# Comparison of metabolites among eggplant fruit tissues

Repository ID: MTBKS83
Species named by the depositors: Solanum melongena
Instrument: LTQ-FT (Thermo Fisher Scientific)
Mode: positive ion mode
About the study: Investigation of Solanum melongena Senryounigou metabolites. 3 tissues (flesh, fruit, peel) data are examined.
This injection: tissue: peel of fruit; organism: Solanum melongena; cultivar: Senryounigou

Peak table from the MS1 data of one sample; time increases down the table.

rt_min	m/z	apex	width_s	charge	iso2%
26.97	783.424	7.0e2	13	-	-
27.02	378.016	2.1e3	28	-	-
27.06	1140.745	8.4e2	35	-	-
27.06	377.031	7.8e2	42	-	-
27.10	780.455	1.2e3	51	-	-
27.14	236.184	2.6e3	61	-	-
27.14	810.326	1.6e3	161	-	-
27.14	378.050	1.2e3	15	-	-
27.14	1120.789	1.0e3	12	-	-
27.18	781.447	1.9e3	17	-	-
27.18	382.029	1.2e3	38	-	-
27.18	796.456	1.1e3	24	-	-
27.18	1118.551	9.2e2	56	-	-
27.22	782.420	1.2e3	47	-	-
27.22	1118.854	1.1e3	85	-	-
27.22	1101.823	9.9e2	56	-	-
27.22	609.320	9.5e2	33	-	-
27.26	811.375	1.4e3	27	-	-
27.26	610.246	6.4e2	29	-	-
27.30	391.287	2.0e3	7	-	-
27.30	810.897	1.6e3	88	-	-
27.30	784.466	1.2e3	22	-	-
27.30	524.352	8.6e2	35	-	-
27.30	782.375	8.0e2	22	-	-
27.30	236.180	5.8e2	17	-	-
27.34	496.347	3.9e3	7	-	-
27.34	522.356	2.6e3	84	-	-
27.34	405.197	1.1e3	42	-	-
27.34	610.234	9.8e2	184	-	-
27.34	811.464	8.2e2	74	-	-
27.34	1119.600	7.5e2	38	-	-
27.34	782.398	7.0e2	30	-	-
27.34	117.589	5.5e2	39	-	-
27.38	376.019	2.1e3	57	-	-
27.38	561.354	1.8e3	12	-	-
27.38	610.259	1.6e3	60	-	-
27.38	1123.592	9.8e2	69	-	-
27.38	811.328	8.5e2	32	-	-
27.38	1119.558	7.8e2	14	-	-
27.38	780.469	7.4e2	42	-	-
27.38	380.016	6.3e2	29	-	-
27.42	1124.709	2.0e3	49	-	-
27.42	497.308	5.4e2	14	-	-
27.46	522.360	1.0e3	31	-	-
27.46	447.250	1.0e3	40	-	-
27.50	1119.818	1.7e3	79	-	-
27.50	575.370	1.3e3	16	-	-
27.54	189.015	1.1e3	31	-	-
27.54	1123.778	1.0e3	24	-	-
27.54	625.292	8.5e2	29	-	-
27.54	482.335	6.7e2	14	-	-
27.58	1102.749	1.8e3	476	-	-
27.58	496.366	1.1e3	72	-	-
27.58	1140.617	1.0e3	62	-	-
27.62	497.360	1.3e3	52	-	-
27.66	378.016	2.1e3	40	-	-
27.66	376.019	1.9e3	24	-	-
27.66	496.358	1.9e3	76	-	-
27.66	566.310	1.4e3	12	-	-
27.66	566.315	1.2e3	16	-	-
27.66	1121.739	1.1e3	14	-	-
27.66	559.342	7.6e2	33	-	-
27.70	602.286	2.6e3	14	-	-
27.70	236.185	1.7e3	16	-	-
27.70	1104.708	1.5e3	16	-	-
27.70	602.338	1.4e3	7	-	-
27.70	810.396	1.4e3	24	-	-
27.70	797.436	9.5e2	24	-	-
27.70	469.340	7.2e2	26	-	-
27.74	496.323	3.8e3	89	1	-
27.74	647.307	3.3e3	24	-	-
27.74	563.370	2.8e3	9	-	-
27.74	496.307	2.5e3	69	-	-
27.74	524.363	1.2e3	40	-	-
27.77	796.499	1.8e3	31	1	-
27.77	796.455	1.6e3	26	-	-
27.77	188.017	9.4e2	52	-	-
27.77	1125.711	7.6e2	31	-	-
27.81	796.432	2.0e3	33	-	-
27.81	798.478	1.6e3	45	-	-
27.81	1101.535	1.6e3	62	-	-
27.81	496.329	1.6e3	62	-	-
27.81	1123.731	1.6e3	19	-	-
27.81	1139.567	1.2e3	55	1	-
27.81	497.334	1.1e3	67	-	-
27.81	1103.753	8.7e2	38	-	-
27.85	610.300	9.1e2	40	-	-
27.85	482.341	8.9e2	21	-	-
27.89	551.854	2.1e3	81	-	-
27.89	497.353	1.4e3	76	-	-
27.89	380.042	1.1e3	68	-	-
27.89	607.265	1.0e3	29	-	-
27.89	1119.860	1.0e3	45	-	-
27.89	248.166	9.6e2	43	-	-
27.89	1123.511	8.8e2	31	-	-
27.89	378.050	8.5e2	45	-	-
27.89	1119.555	8.0e2	31	-	-
27.89	524.334	6.9e2	24	-	-
27.93	376.018	2.4e3	17	-	-
27.93	496.315	2.4e3	84	-	-
27.97	1118.598	1.1e3	117	-	-
27.97	1140.706	1.1e3	87	-	-
27.97	1123.556	7.8e2	17	-	-
28.01	524.363	1.6e3	19	-	-
28.01	469.365	7.4e2	14	-	-
28.01	811.331	5.2e2	19	-	-
28.05	561.354	2.6e3	19	-	-
28.05	810.896	2.1e3	57	-	-
28.05	376.048	1.8e3	571	-	-
28.05	811.395	8.0e2	17	-	-
28.05	379.029	6.2e2	22	-	-
28.09	609.268	2.1e3	79	-	-
28.09	405.203	1.2e3	17	-	-
28.09	378.009	7.2e2	19	-	-
28.13	811.919	2.6e3	71	-	-
28.13	496.350	2.3e3	69	-	-
28.13	378.016	2.1e3	26	-	-
28.13	470.358	1.4e3	64	-	-
28.13	810.828	1.3e3	119	-	-
28.13	525.384	8.7e2	39	-	-
28.13	469.342	5.7e2	26	-	-
28.17	609.255	4.2e3	487	-	-
28.17	198.185	1.1e3	81	-	-
28.17	483.327	1.0e3	53	-	-
28.17	1119.651	1.0e3	22	-	-
28.21	541.281	2.4e3	48	-	-
28.21	810.391	1.6e3	46	-	-
28.21	811.879	8.8e2	25	-	-
28.21	551.340	8.1e2	24	-	-
28.21	188.018	6.3e2	17	-	-
28.25	665.335	1.8e3	22	1	-
28.25	266.234	1.6e3	7	-	-
28.25	665.287	1.6e3	22	-	-
28.25	665.347	1.4e3	15	-	-
28.25	682.313	9.4e2	10	-	-
28.25	810.308	8.9e2	33	-	-
28.25	117.589	7.5e2	56	-	-
28.29	1139.699	1.7e3	162	-	-
28.29	810.349	1.4e3	173	-	-
28.29	1139.742	1.4e3	57	-	-
28.29	405.197	1.1e3	65	-	-
28.29	1140.566	7.7e2	17	-	-
28.33	1101.784	2.2e3	471	-	-
28.33	637.323	1.1e3	27	-	-
28.33	482.308	1.0e3	140	-	-
28.33	379.045	9.2e2	32	-	-
28.33	482.340	7.1e2	19	-	-
28.37	376.019	2.1e3	27	-	-
28.37	405.448	1.3e3	58	-	-
28.37	665.301	1.1e3	17	-	-
28.37	610.310	9.1e2	72	-	-
28.41	1119.638	1.4e3	59	-	-
28.41	377.032	1.1e3	80	-	-
28.41	189.015	8.8e2	46	-	-
28.41	391.274	8.0e2	46	-	-
28.41	249.203	7.4e2	29	-	-
28.41	524.409	5.9e2	30	-	-
28.45	691.354	2.5e3	10	-	-
28.45	405.454	7.3e2	22	-	-
28.45	784.436	5.8e2	27	-	-
28.45	378.006	5.6e2	23	-	-
28.50	378.016	1.9e3	20	-	-
28.50	1146.756	1.8e3	132	-	-
28.50	1102.643	1.0e3	20	-	-
28.50	377.044	9.9e2	30	-	-
28.50	540.594	9.5e2	29	-	-
28.50	1119.556	8.4e2	74	-	-
28.50	1125.707	8.3e2	25	-	-
28.50	235.169	5.4e2	23	-	-
28.54	559.353	8.5e2	63	-	-
28.54	1132.703	7.7e2	20	-	-
28.58	609.295	3.9e3	487	-	-
28.58	266.228	5.7e2	20	-	-
28.62	1119.600	1.1e3	58	-	-
28.62	379.033	8.3e2	18	-	-
28.62	1102.823	6.2e2	20	-	-
28.66	796.500	1.1e3	54	-	-
28.70	376.019	2.0e3	80	-	-
28.70	794.459	1.7e3	23	-	-
28.70	1102.617	1.5e3	187	-	-
28.70	573.353	9.7e2	10	-	-
28.70	550.829	7.8e2	18	-	-
28.75	1123.509	1.1e3	92	1	-
28.75	1142.662	8.6e2	20	-	-
28.75	376.058	5.6e2	15	-	-
28.79	1140.744	1.1e3	103	-	-
28.79	309.998	9.3e2	18	-	-
28.83	524.382	3.0e3	129	-	-
28.83	568.325	2.5e3	23	-	-
28.83	524.363	2.2e3	50	-	-
28.83	680.328	1.6e3	28	-	-
28.83	663.302	1.4e3	61	-	-
28.83	380.026	1.2e3	36	-	-
28.83	378.055	7.4e2	38	-	-
28.83	525.357	5.4e2	43	-	-
28.87	378.016	2.3e3	39	-	-
28.87	625.251	6.6e2	13	-	-
28.92	1125.677	2.1e3	23	-	-
28.92	1118.597	8.9e2	26	-	-
28.96	1123.702	3.0e3	102	-	-
